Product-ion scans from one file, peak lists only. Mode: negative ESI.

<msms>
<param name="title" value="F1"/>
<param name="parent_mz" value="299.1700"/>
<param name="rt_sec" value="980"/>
<mz>122.0611 123.0324 134.0611 136.0404 136.0767 137.0482 138.0561 139.0194 140.0227 141.0230 150.0558 152.0718 159.0562 162.0926 201.0795 212.1083 215.0951 226.0746 230.1186 240.0901 255.1138 273.0664 273.1243</mz>
<ab>72 61 153 271 572 97 294 436 156 95 25 102 86 28 69 76 26 53 474 53 999 837 213</ab>
</msms>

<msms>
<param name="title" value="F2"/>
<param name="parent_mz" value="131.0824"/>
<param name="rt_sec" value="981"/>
<mz>129.0386</mz>
<ab>999</ab>
</msms>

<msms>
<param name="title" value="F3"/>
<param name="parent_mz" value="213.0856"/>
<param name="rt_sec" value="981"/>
<mz>145.0619 145.0982 202.1197</mz>
<ab>26 82 999</ab>
</msms>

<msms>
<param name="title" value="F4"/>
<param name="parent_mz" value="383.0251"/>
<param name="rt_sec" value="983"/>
<mz>132.0666 145.0982 157.1346 158.0822 173.9864 175.9831 175.9905 185.1295 187.1088 189.0880 201.1244 203.1401 209.0543 237.0466 247.1298 249.0467 259.0934 277.0305 277.0416 289.0414 291.0576 291.1200 307.0525 316.8622 317.0990 334.8729 335.0477 335.1096</mz>
<ab>51 26 22 34 33 115 41 32 55 20 32 102 69 24 65 58 21 53 53 38 574 77 49 144 52 24 999 397</ab>
</msms>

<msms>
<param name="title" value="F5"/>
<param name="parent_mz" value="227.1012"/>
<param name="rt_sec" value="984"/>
<mz>130.0508 197.9916 212.0540 213.0152</mz>
<ab>999 24 59 26</ab>
</msms>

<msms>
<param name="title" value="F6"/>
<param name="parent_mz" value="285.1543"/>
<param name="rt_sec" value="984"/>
<mz>217.0936 247.0760 262.0995</mz>
<ab>97 127 999</ab>
</msms>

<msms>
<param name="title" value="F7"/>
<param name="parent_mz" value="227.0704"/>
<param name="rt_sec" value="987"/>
<mz>80.9957 84.0090 86.0247 86.9699 112.0015 114.0171 124.0015 126.0174 138.0172 140.0204 148.0016 150.0172 154.0122 168.0278 186.0258 194.0070 212.0051 212.0175</mz>
<ab>42 23 28 56 54 35 44 28 21 34 85 120 999 461 236 46 744 270</ab>
</msms>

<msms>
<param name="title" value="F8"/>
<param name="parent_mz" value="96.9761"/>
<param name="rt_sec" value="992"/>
<mz>76.9700 94.9806 95.0250</mz>
<ab>999 490 46</ab>
</msms>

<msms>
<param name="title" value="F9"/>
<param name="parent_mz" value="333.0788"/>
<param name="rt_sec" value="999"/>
<mz>129.0556 174.9698 199.0062 242.9958 303.2327</mz>
<ab>999 33 29 132 95</ab>
</msms>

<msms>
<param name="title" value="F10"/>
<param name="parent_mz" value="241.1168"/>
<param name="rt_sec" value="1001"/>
<mz>76.9833 77.0000 80.0937 88.0404 94.0297 97.8839 107.0499 108.0454 108.0535 124.0073 144.0455 148.9911 150.0732 150.9879 150.9949 161.1021 164.0438 178.9824 179.0907 180.0667 181.0699 205.1345 223.0077 223.0169 223.0389 223.0805 223.1084 223.1693</mz>
<ab>36 34 34 636 77 33 53 525 73 260 42 51 33 658 160 238 52 123 143 228 999 42 690 258 127 76 36 52</ab>
</msms>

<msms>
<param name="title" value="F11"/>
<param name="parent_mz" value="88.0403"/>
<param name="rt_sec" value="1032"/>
<mz>82.7213 88.0403</mz>
<ab>12 999</ab>
</msms>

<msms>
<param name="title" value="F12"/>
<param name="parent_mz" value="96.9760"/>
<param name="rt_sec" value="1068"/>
<mz>76.9700 94.9250</mz>
<ab>35 999</ab>
</msms>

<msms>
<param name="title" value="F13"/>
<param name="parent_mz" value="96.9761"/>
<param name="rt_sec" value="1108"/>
<mz>76.9700 94.9250</mz>
<ab>35 999</ab>
</msms>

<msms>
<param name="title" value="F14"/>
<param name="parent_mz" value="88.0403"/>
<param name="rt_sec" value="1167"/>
<mz>88.0403</mz>
<ab>999</ab>
</msms>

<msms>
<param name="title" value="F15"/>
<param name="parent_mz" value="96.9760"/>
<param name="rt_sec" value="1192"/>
<mz>92.9279 93.0345 93.0458</mz>
<ab>999 35 116</ab>
</msms>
